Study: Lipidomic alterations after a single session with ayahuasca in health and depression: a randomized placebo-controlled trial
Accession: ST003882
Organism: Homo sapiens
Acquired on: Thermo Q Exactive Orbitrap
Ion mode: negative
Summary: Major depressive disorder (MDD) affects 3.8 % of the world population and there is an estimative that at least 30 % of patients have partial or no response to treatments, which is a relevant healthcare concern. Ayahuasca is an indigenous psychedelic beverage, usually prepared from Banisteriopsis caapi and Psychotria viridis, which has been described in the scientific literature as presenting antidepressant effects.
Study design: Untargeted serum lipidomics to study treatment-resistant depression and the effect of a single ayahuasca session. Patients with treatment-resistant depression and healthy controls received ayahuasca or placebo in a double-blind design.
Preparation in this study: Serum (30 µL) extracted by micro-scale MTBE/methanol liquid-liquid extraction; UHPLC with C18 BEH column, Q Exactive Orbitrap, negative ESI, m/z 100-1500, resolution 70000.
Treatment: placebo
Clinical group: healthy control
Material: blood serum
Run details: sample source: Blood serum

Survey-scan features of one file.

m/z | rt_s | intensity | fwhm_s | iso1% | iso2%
400.3067 | 448 | 9.2e4 | 4 | - | -
497.3151 | 448 | 8.4e4 | 16 | - | -
420.2968 | 449 | 3.6e5 | 6 | 31 | -
227.1290 | 449 | 1.4e5 | 21 | - | -
408.8697 | 449 | 8.9e4 | 27 | - | -
620.2961 | 449 | 8.5e4 | 4 | - | -
423.3837 | 449 | 8.1e4 | 8 | - | -
371.1713 | 449 | 7.3e4 | 4 | - | -
225.1495 | 449 | 7.2e4 | 18 | - | -
185.0277 | 449 | 6.9e4 | 10 | - | -
141.0111 | 450 | 2.4e5 | 7 | - | -
134.8651 | 450 | 1.7e5 | 72 | - | -
593.2770 | 450 | 1.2e5 | 6 | - | -
381.0325 | 450 | 1.1e5 | 8 | - | -
140.9733 | 450 | 1.0e5 | 5 | - | -
490.8729 | 450 | 8.7e4 | 16 | - | -
280.2363 | 450 | 7.4e4 | 10 | - | -
245.1030 | 451 | 8.7e4 | 14 | - | -
139.0070 | 451 | 8.3e4 | 20 | - | -
188.9718 | 451 | 6.8e4 | 18 | - | -
140.9128 | 451 | 1.2e5 | 29 | - | -
361.0120 | 451 | 6.9e4 | 11 | - | -
217.0140 | 452 | 2.3e5 | 6 | - | -
343.1756 | 452 | 8.4e4 | 8 | - | -
301.1293 | 452 | 8.0e4 | 21 | - | -
172.1061 | 452 | 7.5e4 | 4 | - | -
241.1809 | 453 | 1.1e5 | 21 | - | -
434.9320 | 453 | 1.0e5 | 12 | - | -
118.0411 | 453 | 9.8e4 | 58 | - | -
187.1340 | 453 | 9.7e4 | 30 | - | -
165.0408 | 453 | 9.4e4 | 69 | - | -
136.0166 | 453 | 9.1e4 | 10 | - | -
113.0245 | 453 | 8.8e4 | 27 | - | -
157.0505 | 454 | 1.1e5 | 48 | - | -
233.9786 | 454 | 1.1e5 | 65 | - | -
301.0107 | 454 | 8.1e4 | 12 | - | -
227.0923 | 454 | 7.2e4 | 13 | - | -
140.9736 | 455 | 1.1e5 | 5 | - | -
216.9942 | 456 | 2.0e5 | 10 | - | -
248.0800 | 456 | 1.5e5 | 5 | - | -
161.0455 | 456 | 9.0e4 | 27 | - | -
136.8630 | 456 | 8.9e4 | 24 | - | -
146.9598 | 457 | 1.3e5 | 13 | - | -
336.8938 | 457 | 8.0e4 | 20 | - | -
470.2605 | 457 | 7.6e4 | 9 | - | -
197.1182 | 457 | 7.1e4 | 15 | - | -
127.0765 | 457 | 6.8e4 | 21 | - | -
146.9709 | 458 | 1.0e5 | 19 | - | -
508.3566 | 458 | 8.0e4 | 21 | - | -
229.1079 | 458 | 7.9e4 | 45 | - | -
157.9941 | 458 | 7.2e4 | 24 | - | -
469.8852 | 459 | 1.1e5 | 21 | - | -
276.9314 | 459 | 9.4e4 | 19 | - | -
412.9507 | 459 | 9.2e4 | 19 | - | -
364.9283 | 459 | 8.5e4 | 13 | - | -
313.2385 | 459 | 7.3e4 | 16 | - | -
142.9097 | 459 | 6.6e4 | 16 | - | -
290.9059 | 460 | 6.7e4 | 15 | - | -
141.0124 | 461 | 1.6e5 | 11 | - | -
269.1760 | 461 | 6.9e4 | 7 | - | -
146.9720 | 462 | 1.3e5 | 19 | - | -
442.8664 | 462 | 9.7e4 | 27 | - | -
300.2625 | 462 | 8.0e4 | 7 | - | -
230.0280 | 462 | 6.6e4 | 7 | - | -
146.9603 | 462 | 1.1e5 | 13 | - | -
215.1653 | 463 | 6.6e4 | 19 | - | -
251.1482 | 464 | 9.3e4 | 32 | - | -
298.1564 | 464 | 8.8e4 | 33 | - | -
236.9531 | 464 | 8.5e4 | 24 | - | -
163.0765 | 464 | 7.1e4 | 7 | - | -
549.2594 | 464 | 7.1e4 | 7 | - | -
141.0112 | 465 | 2.5e5 | 21 | - | -
396.1461 | 465 | 8.2e4 | 17 | - | -
311.2230 | 465 | 7.9e4 | 5 | - | -
298.2467 | 465 | 7.1e4 | 6 | - | -
356.9768 | 466 | 8.3e4 | 20 | - | -
140.9863 | 466 | 7.9e4 | 14 | - | -
333.1555 | 466 | 6.8e4 | 7 | - | -
146.9601 | 467 | 1.1e5 | 16 | - | -
512.8384 | 467 | 1.1e5 | 14 | - | -
410.1628 | 467 | 1.0e5 | 14 | - | -
433.9552 | 467 | 9.2e4 | 17 | - | -
125.9001 | 467 | 8.8e4 | 13 | - | -
372.8656 | 467 | 8.2e4 | 27 | - | -
169.0170 | 467 | 7.8e4 | 28 | - | -
259.1188 | 468 | 1.1e5 | 26 | - | -
805.4395 | 468 | 1.0e5 | 5 | - | -
187.1339 | 468 | 8.7e4 | 20 | - | -
294.1793 | 468 | 7.4e4 | 10 | - | -
470.2604 | 468 | 1.2e5 | 10 | - | -
474.8535 | 468 | 1.2e5 | 21 | - | -
186.1136 | 468 | 9.3e4 | 84 | - | -
365.8886 | 468 | 8.9e4 | 25 | - | -
301.0775 | 468 | 7.1e4 | 6 | - | -
275.0264 | 469 | 9.5e4 | 39 | - | -
341.1962 | 469 | 8.9e4 | 18 | - | -
352.9488 | 469 | 7.1e4 | 14 | - | -
465.5689 | 471 | 7.9e4 | 10 | - | -
217.1081 | 471 | 1.1e5 | 19 | - | -
419.2286 | 471 | 7.3e4 | 10 | - | -
364.9284 | 471 | 6.9e4 | 5 | - | -
580.3625 | 472 | 2.6e5 | 13 | - | -
317.1968 | 472 | 8.6e4 | 6 | - | -
229.0446 | 472 | 7.1e4 | 21 | - | -
599.2153 | 473 | 1.3e5 | 13 | - | -
217.0889 | 473 | 9.3e4 | 20 | - | -
316.9247 | 473 | 8.7e4 | 13 | - | -
259.1553 | 473 | 7.5e4 | 24 | - | -
494.8276 | 473 | 7.5e4 | 13 | - | -
245.1032 | 473 | 7.2e4 | 7 | - | -
141.0617 | 474 | 1.2e5 | 19 | - | -
129.0193 | 474 | 1.1e5 | 17 | - | -
449.0990 | 474 | 9.2e4 | 9 | - | -
253.1445 | 474 | 8.4e4 | 18 | - | -
376.8914 | 474 | 7.6e4 | 12 | - | -
597.2553 | 474 | 8.1e4 | 9 | - | -
203.9827 | 475 | 1.2e5 | 10 | - | -
243.1601 | 475 | 8.3e4 | 4 | - | -
407.1867 | 475 | 8.2e4 | 10 | - | -
778.5859 | 475 | 7.9e4 | 4 | - | -
213.0152 | 475 | 7.9e4 | 10 | - | -
167.0713 | 475 | 7.3e4 | 10 | - | -
131.0614 | 475 | 7.1e4 | 22 | - | -
140.9720 | 476 | 1.4e5 | 64 | - | -
625.2370 | 476 | 1.2e5 | 11 | - | -
313.2384 | 476 | 9.6e4 | 11 | - | -
381.0330 | 476 | 9.0e4 | 18 | - | -
214.1896 | 476 | 9.0e4 | 13 | - | -
209.0043 | 476 | 8.4e4 | 49 | - | -
371.2077 | 476 | 8.0e4 | 10 | - | -
365.0316 | 476 | 7.4e4 | 6 | - | -
314.8735 | 476 | 7.0e4 | 7 | - | -
255.9606 | 477 | 1.0e5 | 35 | - | -
581.3651 | 477 | 9.6e4 | 13 | - | -
433.2087 | 477 | 9.4e4 | 11 | - | -
467.2861 | 477 | 2.0e5 | 18 | - | -
357.1919 | 477 | 1.1e5 | 34 | - | -
257.1760 | 477 | 9.8e4 | 8 | - | -
301.1657 | 477 | 9.1e4 | 19 | - | -
567.2244 | 478 | 2.5e5 | 54 | - | -
361.1867 | 478 | 1.0e5 | 17 | - | -
301.0774 | 478 | 9.4e4 | 14 | - | -
332.8838 | 478 | 8.5e4 | 30 | - | -
572.8048 | 479 | 9.8e4 | 14 | - | -
352.9490 | 479 | 7.9e4 | 6 | - | -
624.2358 | 480 | 2.1e5 | 19 | - | -
225.1133 | 480 | 1.4e5 | 15 | - | -
387.2028 | 480 | 1.3e5 | 22 | - | -
341.2697 | 480 | 8.2e4 | 11 | - | -
474.8536 | 480 | 1.4e5 | 19 | - | -
569.2229 | 480 | 1.3e5 | 26 | - | -
329.1606 | 480 | 1.2e5 | 33 | - | -
243.1601 | 481 | 1.0e5 | 4 | - | -
227.0924 | 481 | 7.9e4 | 9 | - | -
375.1661 | 482 | 1.2e5 | 25 | - | -
229.1079 | 482 | 9.1e4 | 4 | - | -
118.0411 | 482 | 8.6e4 | 8 | - | -
549.2592 | 482 | 7.4e4 | 4 | - | -
333.1553 | 482 | 7.2e4 | 6 | - | -
256.9194 | 482 | 7.0e4 | 5 | - | -
300.2627 | 483 | 1.3e5 | 30 | - | -
153.0920 | 483 | 8.7e4 | 7 | - | -
371.1704 | 483 | 8.6e4 | 30 | - | -
543.3199 | 483 | 6.6e4 | 5 | - | -
213.1135 | 483 | 1.0e5 | 30 | - | -
790.6154 | 483 | 1.0e5 | 13 | - | -
299.1863 | 483 | 7.5e4 | 7 | - | -
213.0154 | 484 | 1.2e5 | 7 | - | -
257.2396 | 484 | 8.8e4 | 10 | - | -
183.0046 | 484 | 8.0e4 | 4 | - | -
568.2261 | 485 | 1.4e5 | 10 | - | -
100.9336 | 485 | 1.1e5 | 11 | - | -
314.8733 | 485 | 1.0e5 | 7 | - | -
127.0765 | 485 | 9.6e4 | 10 | - | -
495.3174 | 485 | 9.4e4 | 7 | - | -
433.2092 | 485 | 8.2e4 | 5 | - | -
475.2538 | 485 | 8.2e4 | 15 | - | -
509.3575 | 485 | 7.8e4 | 4 | - | -
525.3086 | 485 | 7.7e4 | 6 | - | -
173.0454 | 485 | 1.4e5 | 24 | - | -
327.2542 | 485 | 1.3e5 | 24 | - | -
375.2026 | 485 | 1.3e5 | 4 | - | -
248.0800 | 485 | 1.2e5 | 21 | - | -
122.0329 | 485 | 1.1e5 | 78 | - | -
111.0200 | 485 | 9.3e4 | 22 | - | -
588.3067 | 485 | 9.0e4 | 12 | - | -
417.3403 | 486 | 1.7e5 | 13 | - | -
112.0016 | 486 | 1.5e5 | 68 | - | -
141.0111 | 487 | 2.8e5 | 19 | - | -
687.5721 | 487 | 2.5e5 | 15 | - | -
216.9921 | 487 | 2.4e5 | 19 | - | -
517.3016 | 487 | 1.1e5 | 11 | - | -
155.1077 | 487 | 1.0e5 | 10 | - | -
354.0140 | 487 | 9.7e4 | 9 | - | -
224.0233 | 487 | 9.1e4 | 27 | - | -
274.9620 | 487 | 8.6e4 | 10 | - | -
178.1237 | 487 | 8.6e4 | 11 | - | -
315.1811 | 487 | 8.2e4 | 7 | - | -
778.5871 | 488 | 3.3e5 | 10 | - | -
779.5899 | 488 | 2.9e5 | 6 | - | -
487.2096 | 488 | 1.6e5 | 13 | - | -
407.1867 | 488 | 1.2e5 | 6 | - | -
186.1136 | 488 | 1.1e5 | 6 | - | -
856.5639 | 488 | 1.1e5 | 5 | - | -
561.4509 | 488 | 1.0e5 | 4 | - | -
172.9539 | 488 | 1.0e5 | 7 | - | -
215.1653 | 488 | 1.0e5 | 13 | - | -
843.5948 | 488 | 4.1e5 | 43 | - | -
327.1805 | 488 | 1.4e5 | 13 | - | -
418.9136 | 488 | 1.2e5 | 27 | - | -
431.0301 | 488 | 1.2e5 | 4 | - | -
438.2771 | 488 | 9.1e4 | 10 | - | -
221.9992 | 488 | 7.2e4 | 7 | - | -
465.2534 | 489 | 1.9e5 | 13 | - | -
597.2550 | 489 | 1.2e5 | 7 | - | -
408.2867 | 489 | 9.0e4 | 8 | - | -
548.2577 | 490 | 3.0e5 | 44 | - | -
337.3113 | 490 | 2.2e5 | 6 | - | -
202.0296 | 490 | 1.9e5 | 6 | - | -
437.0251 | 490 | 1.2e5 | 11 | - | -
285.2072 | 490 | 1.2e5 | 38 | - | -
227.1290 | 490 | 1.1e5 | 25 | - | -
234.9755 | 490 | 9.4e4 | 5 | - | -
379.2522 | 491 | 2.7e5 | 24 | - | -
563.2732 | 491 | 2.3e5 | 10 | - | -
449.0989 | 491 | 1.4e5 | 18 | - | -
685.6000 | 491 | 1.3e5 | 21 | - | -
693.2484 | 491 | 1.0e5 | 8 | - | -
397.3317 | 491 | 9.5e4 | 13 | - | -
762.5852 | 491 | 3.0e5 | 35 | 49 | -
141.0226 | 491 | 2.9e5 | 22 | - | -
846.6145 | 491 | 2.0e5 | 23 | - | -
485.2135 | 491 | 1.6e5 | 27 | - | -
681.5783 | 491 | 1.5e5 | 13 | - | -
253.1444 | 491 | 7.8e4 | 12 | - | -
537.4869 | 492 | 1.3e5 | 6 | - | -
283.1915 | 492 | 1.2e5 | 10 | - | -
588.3075 | 492 | 1.2e5 | 14 | - | -
131.0713 | 492 | 1.1e5 | 21 | - | -
287.9114 | 492 | 1.0e5 | 10 | - | -
358.9457 | 492 | 1.0e5 | 4 | - | -
419.2648 | 492 | 8.5e4 | 7 | - | -
171.0199 | 492 | 8.2e4 | 4 | - | -
857.5194 | 493 | 2.4e5 | 5 | - | -
445.2675 | 493 | 1.8e5 | 12 | - | -
173.0455 | 493 | 1.4e5 | 9 | - | -
301.1655 | 493 | 1.2e5 | 15 | - | -
302.9989 | 493 | 1.2e5 | 30 | - | -
169.0169 | 493 | 9.6e4 | 13 | - | -
229.0448 | 493 | 8.6e4 | 4 | - | -
465.0451 | 494 | 3.1e5 | 7 | - | -
253.2173 | 494 | 2.4e5 | 32 | - | -
157.0506 | 494 | 1.8e5 | 18 | - | -
243.1237 | 494 | 1.7e5 | 5 | - | -
466.2651 | 494 | 1.5e5 | 6 | - | -
525.3092 | 494 | 1.5e5 | 7 | - | -
457.2812 | 494 | 1.4e5 | 18 | - | -
271.2281 | 494 | 1.4e5 | 38 | - | -
361.1869 | 494 | 1.3e5 | 10 | - | -
142.0120 | 494 | 1.2e5 | 16 | - | -
343.1760 | 494 | 1.1e5 | 21 | - | -
285.1349 | 494 | 1.1e5 | 8 | - | -
647.5107 | 494 | 2.1e5 | 8 | - | -
377.0033 | 494 | 1.9e5 | 7 | - | -
341.1963 | 494 | 1.3e5 | 13 | - | -
158.9890 | 494 | 1.1e5 | 12 | - | -
495.3176 | 494 | 1.0e5 | 9 | - | -
563.2776 | 495 | 1.9e5 | 7 | - | -
215.1289 | 495 | 1.6e5 | 23 | - | -
641.2606 | 495 | 1.6e5 | 16 | - | -
245.1031 | 495 | 1.3e5 | 21 | - | -
615.2708 | 496 | 1.7e5 | 10 | - | -
141.0613 | 496 | 1.5e5 | 28 | - | -
688.3653 | 496 | 1.4e5 | 6 | - | -
201.0768 | 496 | 1.2e5 | 13 | - | -
625.2867 | 496 | 1.2e5 | 6 | - | -
251.1479 | 496 | 9.4e4 | 7 | - | -
231.0874 | 496 | 8.5e4 | 11 | - | -
365.0317 | 497 | 1.6e5 | 12 | - | -
284.0302 | 497 | 1.2e5 | 22 | - | -
543.3212 | 497 | 1.2e5 | 14 | - | -
187.1339 | 497 | 1.1e5 | 13 | - | -
317.1603 | 497 | 2.3e5 | 4 | - | -
329.1608 | 497 | 1.3e5 | 10 | - | -
159.9756 | 497 | 1.2e5 | 12 | - | -
389.1819 | 497 | 1.2e5 | 7 | - | -
249.1496 | 497 | 9.5e4 | 5 | - | -
413.2196 | 497 | 8.8e4 | 4 | - | -
492.2467 | 498 | 2.8e5 | 24 | - | -
217.0140 | 498 | 2.6e5 | 16 | - | -
717.4621 | 498 | 1.9e5 | 28 | - | -
466.4335 | 498 | 1.7e5 | 13 | - | -
257.2396 | 498 | 1.6e5 | 6 | - | -
375.1661 | 498 | 1.5e5 | 10 | - | -
357.1918 | 498 | 1.3e5 | 17 | - | -
597.2179 | 499 | 2.6e5 | 10 | - | -
298.1565 | 499 | 1.4e5 | 16 | - | -
229.1444 | 499 | 1.4e5 | 12 | - | -
415.2331 | 499 | 1.3e5 | 30 | - | -
407.2937 | 499 | 1.2e5 | 9 | - | -
333.1553 | 499 | 1.2e5 | 9 | - | -
131.0614 | 499 | 1.1e5 | 9 | - | -
351.2208 | 499 | 1.9e5 | 29 | - | -
291.0076 | 499 | 1.5e5 | 9 | - | -
517.3018 | 499 | 1.5e5 | 9 | - | -
257.1032 | 499 | 1.1e5 | 8 | - | -
621.2987 | 499 | 1.1e5 | 14 | - | -
225.1132 | 499 | 1.1e5 | 6 | - | -
763.5881 | 499 | 1.1e5 | 5 | - | -
816.5759 | 500 | 3.2e5 | 32 | - | -
408.2867 | 500 | 1.9e5 | 9 | - | -
660.5535 | 500 | 1.7e5 | 26 | - | -
359.1709 | 500 | 1.5e5 | 19 | - | -
257.1396 | 500 | 1.4e5 | 4 | - | -
229.1080 | 500 | 1.3e5 | 23 | - | -
255.1239 | 500 | 1.3e5 | 20 | - | -
412.8958 | 501 | 1.6e5 | 25 | - | -
315.1810 | 501 | 1.3e5 | 7 | - | -
437.0255 | 501 | 1.3e5 | 6 | - | -
394.9812 | 501 | 1.2e5 | 4 | - | -
209.0044 | 501 | 1.1e5 | 15 | - | -
200.1738 | 502 | 1.5e5 | 36 | - | -
183.0331 | 502 | 1.4e5 | 8 | - | -
243.1602 | 502 | 1.3e5 | 18 | - | -
465.2349 | 502 | 1.1e5 | 4 | - | -
303.1449 | 502 | 1.1e5 | 7 | - | -
141.0226 | 502 | 2.8e5 | 13 | - | -
186.1137 | 502 | 1.7e5 | 8 | - | -
123.9019 | 502 | 1.4e5 | 5 | - | -
126.9872 | 502 | 1.3e5 | 4 | - | -
122.0329 | 502 | 1.0e5 | 8 | - | -
216.9918 | 503 | 3.0e5 | 5 | - | -
242.2207 | 503 | 3.0e5 | 48 | - | -
243.1239 | 503 | 2.2e5 | 4 | - | -
565.2678 | 503 | 1.6e5 | 16 | - | -
466.5778 | 503 | 1.3e5 | 12 | - | -
565.3793 | 503 | 1.2e5 | 11 | - | -
473.2749 | 503 | 1.1e5 | 6 | - | -
159.1025 | 503 | 1.0e5 | 9 | - | -
616.2719 | 504 | 1.7e5 | 15 | - | -
599.2156 | 504 | 1.5e5 | 18 | - | -
487.2097 | 504 | 1.4e5 | 9 | - | -
141.0920 | 504 | 1.3e5 | 34 | - | -
387.2030 | 504 | 1.1e5 | 8 | - | -
543.3207 | 504 | 1.1e5 | 6 | - | -
215.1652 | 504 | 9.0e4 | 7 | - | -
478.3267 | 505 | 1.7e5 | 6 | - | -
302.9988 | 505 | 1.4e5 | 5 | - | -
287.0448 | 505 | 1.3e5 | 17 | - | -
446.2605 | 505 | 1.2e5 | 23 | - | -
127.9965 | 505 | 9.8e4 | 4 | - | -
465.0397 | 505 | 4.2e5 | 15 | 43 | -
381.3375 | 505 | 2.7e5 | 36 | - | -
284.0302 | 505 | 1.5e5 | 8 | - | -
529.2691 | 505 | 1.3e5 | 7 | - | -
116.0799 | 505 | 1.2e5 | 8 | - | -
417.2505 | 505 | 1.1e5 | 6 | - | -
192.1395 | 505 | 1.0e5 | 7 | - | -
141.0235 | 506 | 2.9e5 | 4 | - | -
537.4875 | 506 | 1.9e5 | 20 | - | -
366.2700 | 506 | 1.8e5 | 4 | - | -
183.0329 | 506 | 1.5e5 | 30 | - | -
476.9857 | 506 | 1.3e5 | 5 | - | -
165.0407 | 506 | 1.0e5 | 10 | - | -
841.5777 | 507 | 1.9e5 | 17 | - | -
548.3137 | 507 | 1.9e5 | 26 | - | -
224.0234 | 507 | 1.8e5 | 23 | - | -
535.4720 | 507 | 1.7e5 | 4 | - | -
448.2916 | 507 | 1.6e5 | 7 | - | -
241.1446 | 507 | 1.3e5 | 48 | - | -
280.9745 | 507 | 1.2e5 | 7 | - | -
423.3841 | 507 | 3.2e5 | 31 | - | -
563.2346 | 507 | 2.3e5 | 5 | - | -
438.2776 | 507 | 1.6e5 | 31 | - | -
113.0609 | 507 | 1.5e5 | 31 | - | -
125.0431 | 507 | 1.4e5 | 7 | - | -
327.2540 | 507 | 1.3e5 | 16 | - | -
134.8652 | 507 | 9.8e4 | 7 | - | -
532.2868 | 508 | 2.1e5 | 25 | - | -
549.2954 | 508 | 1.6e5 | 6 | - | -
146.9690 | 508 | 1.5e5 | 12 | - | -
545.2283 | 508 | 1.5e5 | 3 | - | -
345.1555 | 508 | 1.5e5 | 49 | - | -
271.2282 | 508 | 1.3e5 | 20 | - | -
868.6074 | 508 | 1.3e5 | 4 | - | -
818.5895 | 508 | 1.2e5 | 9 | - | -
217.1079 | 508 | 1.2e5 | 8 | - | -
356.9647 | 508 | 1.1e5 | 7 | - | -
441.0179 | 508 | 9.9e4 | 7 | - | -
789.6124 | 509 | 2.8e5 | 44 | - | -
267.2331 | 509 | 2.4e5 | 36 | - | -
497.3160 | 510 | 2.8e5 | 33 | - | -
203.0293 | 510 | 2.1e5 | 14 | - | -
681.3028 | 510 | 1.5e5 | 6 | - | -
333.1551 | 510 | 1.5e5 | 7 | - | -
123.9020 | 510 | 1.4e5 | 8 | - | -
351.2205 | 510 | 1.1e5 | 6 | - | -
327.1452 | 510 | 9.8e4 | 8 | - | -
465.5822 | 510 | 3.3e5 | 6 | 40 | -
282.2522 | 510 | 2.1e5 | 41 | - | -
